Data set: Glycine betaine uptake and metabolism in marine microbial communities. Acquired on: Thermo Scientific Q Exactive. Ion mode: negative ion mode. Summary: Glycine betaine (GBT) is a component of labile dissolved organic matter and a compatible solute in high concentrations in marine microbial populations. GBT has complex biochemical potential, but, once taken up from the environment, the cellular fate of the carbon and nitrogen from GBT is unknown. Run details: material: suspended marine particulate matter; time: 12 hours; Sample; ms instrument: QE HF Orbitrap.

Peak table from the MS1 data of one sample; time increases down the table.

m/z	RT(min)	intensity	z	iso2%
100.0030	16.29	8.6e4	-	-
132.9834	16.30	3.3e5	-	-
61.0269	16.30	2.8e5	-	-
322.9186	16.30	8.7e4	-	-
108.0192	16.32	1.7e5	-	-
96.0080	16.32	1.2e5	-	-
89.0232	16.32	8.5e4	-	-
101.0233	16.34	1.2e5	-	-
96.9687	16.35	1.3e5	-	-
223.9249	16.35	9.7e4	-	-
190.9745	16.37	9.3e4	-	-
174.9735	16.38	7.8e4	-	-
248.9225	16.40	1.2e5	-	-
94.9919	16.43	1.3e5	-	-
173.0461	16.45	1.3e5	-	-
253.9027	16.49	1.3e5	-	-
304.9206	16.49	1.3e5	-	-
166.0537	16.49	1.2e5	-	-
60.8696	16.51	7.1e5	-	-
286.8887	16.53	1.4e5	-	-
76.9688	16.53	1.1e5	-	-
188.9538	16.54	1.9e5	-	-
112.9982	16.54	1.0e5	-	-
107.0370	16.57	1.0e5	-	-
134.9809	16.59	1.1e5	-	-
80.0106	16.60	8.9e4	-	-
90.0086	16.62	3.7e5	-	-
228.0890	16.62	1.3e5	-	-
203.9284	16.62	1.1e5	-	-
256.9469	16.62	8.9e4	-	-
122.0349	16.65	7.2e5	-	-
118.0400	16.65	5.2e5	-	-
133.0509	16.65	5.1e5	-	-
95.0239	16.65	4.8e5	-	-
159.0669	16.65	4.7e5	-	-
147.0667	16.65	3.9e5	-	-
124.0506	16.65	3.7e5	-	-
123.0554	16.65	3.6e5	-	-
162.0666	16.65	3.1e5	-	-
99.0189	16.65	2.8e5	-	-
160.0508	16.65	2.6e5	-	-
93.0083	16.65	2.5e5	-	-
72.0079	16.65	2.2e5	-	-
108.0556	16.65	2.1e5	-	-
114.0185	16.65	2.0e5	-	-
150.0301	16.65	1.9e5	-	-
216.0889	16.65	1.9e5	-	-
116.0244	16.65	1.8e5	-	-
146.0715	16.65	1.8e5	-	-
152.0457	16.65	1.7e5	-	-
210.0783	16.65	1.7e5	-	-
96.0080	16.65	1.7e5	-	-
137.0347	16.65	1.6e5	-	-
110.0431	16.65	1.5e5	-	-
119.0604	16.65	1.5e5	-	-
160.0620	16.65	1.4e5	-	-
225.0892	16.65	1.4e5	-	-
184.0623	16.65	1.4e5	-	-
94.0286	16.65	1.2e5	-	-
203.0933	16.65	1.1e5	-	-
200.0575	16.65	9.5e4	-	-
196.0623	16.65	9.2e4	-	-
61.0033	16.67	3.7e5	-	-
96.0556	16.67	1.8e5	-	-
88.0028	16.67	1.2e5	-	-
84.0080	16.67	1.1e5	-	-
82.0286	16.68	6.2e5	-	-
82.0399	16.68	4.1e5	-	-
107.0240	16.68	3.9e5	-	-
138.0663	16.68	2.6e5	-	-
121.0397	16.68	2.4e5	-	-
61.9983	16.68	2.0e5	-	-
201.0778	16.68	1.9e5	-	-
190.0730	16.68	1.7e5	-	-
129.0912	16.68	1.4e5	-	-
134.0715	16.68	1.4e5	-	-
205.0729	16.68	1.3e5	-	-
244.9035	16.68	1.2e5	-	-
286.8891	16.68	1.1e5	-	-
133.9842	16.68	1.0e5	-	-
136.0507	16.70	8.0e5	-	-
131.0354	16.70	8.0e5	-	-
68.0130	16.70	7.2e5	-	-
92.0242	16.70	7.1e5	-	-
121.0509	16.70	7.0e5	-	-
148.0507	16.70	6.8e5	-	-
134.0350	16.70	6.0e5	-	-
120.0556	16.70	6.0e5	-	-
105.0447	16.70	5.3e5	-	-
171.0669	16.70	5.2e5	-	-
157.0512	16.70	5.0e5	-	-
175.0619	16.70	4.8e5	-	-
150.0664	16.70	4.6e5	-	-
130.0400	16.70	4.5e5	-	-
110.0349	16.70	3.9e5	-	-
186.0780	16.70	3.8e5	-	-
149.0461	16.70	3.0e5	-	-
177.0776	16.70	3.0e5	-	-
202.0731	16.70	3.0e5	-	-
108.0192	16.70	3.0e5	-	-
111.0553	16.70	3.0e5	-	-
187.0620	16.70	2.8e5	-	-
172.0622	16.70	2.5e5	-	-
173.0461	16.70	2.3e5	-	-
125.0346	16.70	2.2e5	-	-
111.0189	16.70	2.1e5	-	-
161.0461	16.70	1.9e5	-	-
119.0241	16.70	1.9e5	-	-
191.0569	16.70	1.9e5	-	-
173.0825	16.70	1.8e5	-	-
113.0345	16.70	1.6e5	-	-
183.0670	16.70	1.6e5	-	-
188.0572	16.70	1.5e5	-	-
200.0937	16.70	1.4e5	-	-
166.0616	16.70	1.3e5	-	-
139.0503	16.70	1.3e5	-	-
185.0825	16.70	1.3e5	-	-
120.0192	16.70	1.3e5	-	-
123.0190	16.70	1.1e5	-	-
165.0774	16.70	1.1e5	-	-
228.0306	16.71	1.7e5	-	-
60.8697	16.76	6.5e5	-	-
165.0187	16.76	1.5e5	-	-
239.1060	16.78	8.2e4	-	-
304.9209	16.79	1.1e5	-	-
105.9348	16.79	9.7e4	-	-
117.0182	16.79	9.5e4	-	-
228.0271	16.82	2.0e5	-	-
61.9982	16.82	1.7e5	-	-
110.0430	16.82	1.1e5	-	-
225.0891	16.82	1.1e5	-	-
61.0165	16.84	7.7e5	-	-
112.9846	16.84	9.4e4	-	-
61.0269	16.86	2.8e5	-	-
101.0233	16.86	1.1e5	-	-
60.8696	16.89	6.1e5	-	-
107.0371	16.89	1.2e5	-	-
100.0029	16.89	1.2e5	-	-
165.0187	16.89	1.1e5	-	-
134.0715	16.89	1.0e5	-	-
131.0354	16.90	6.8e5	-	-
130.0401	16.90	4.4e5	-	-
186.0781	16.90	4.0e5	-	-
210.0784	16.90	2.3e5	-	-
61.0041	16.90	2.2e5	-	-
60.9580	16.90	1.8e5	-	-
89.0134	16.90	1.7e5	-	-
161.0461	16.90	1.6e5	-	-
183.0670	16.90	1.4e5	-	-
90.0086	16.92	3.6e5	-	-
93.0082	16.92	2.1e5	-	-
92.0494	16.92	2.0e5	-	-
146.0351	16.92	1.8e5	-	-
116.0243	16.92	1.5e5	-	-
166.0615	16.92	1.2e5	-	-
112.9981	16.92	1.1e5	-	-
100.0393	16.92	1.0e5	-	-
245.9139	16.95	1.6e5	-	-
228.0250	16.95	1.5e5	-	-
164.0458	16.96	1.3e5	-	-
201.0777	16.96	1.2e5	-	-
96.0556	16.98	1.6e5	-	-
304.9207	16.98	1.4e5	-	-
244.9036	16.98	1.1e5	-	-
61.0024	17.00	3.5e5	-	-
166.0537	17.00	1.2e5	-	-
87.0188	17.01	1.9e5	-	-
60.8696	17.03	6.4e5	-	-
226.0543	17.03	2.9e5	-	-
76.9688	17.03	9.2e4	-	-
66.0086	17.04	5.0e5	-	-
94.0286	17.04	1.9e5	-	-
286.8890	17.04	1.1e5	-	-
108.0556	17.04	1.0e5	-	-
117.0184	17.06	9.4e4	-	-
96.9687	17.08	1.4e5	-	-
152.0457	17.09	1.4e5	-	-
127.0503	17.09	1.1e5	-	-
135.9442	17.11	1.7e5	-	-
223.9251	17.12	1.5e5	-	-
315.8840	17.12	1.1e5	-	-
63.9995	17.14	1.4e5	-	-
134.9810	17.14	1.3e5	-	-
248.9227	17.14	1.2e5	-	-
198.0782	17.14	1.1e5	-	-
94.9920	17.15	1.3e5	-	-
61.0096	17.15	1.2e5	-	-
338.8959	17.15	8.9e4	-	-
60.8697	17.17	7.0e5	-	-
129.0912	17.19	1.6e5	-	-
80.0106	17.22	1.3e5	-	-
87.0189	17.23	1.8e5	-	-
84.0079	17.23	1.5e5	-	-
304.9206	17.23	1.5e5	-	-
286.8889	17.23	1.2e5	-	-
89.0233	17.23	9.4e4	-	-
228.9318	17.23	7.7e4	-	-
133.9841	17.25	1.5e5	-	-
61.0270	17.26	2.9e5	-	-
214.9335	17.26	1.5e5	-	-
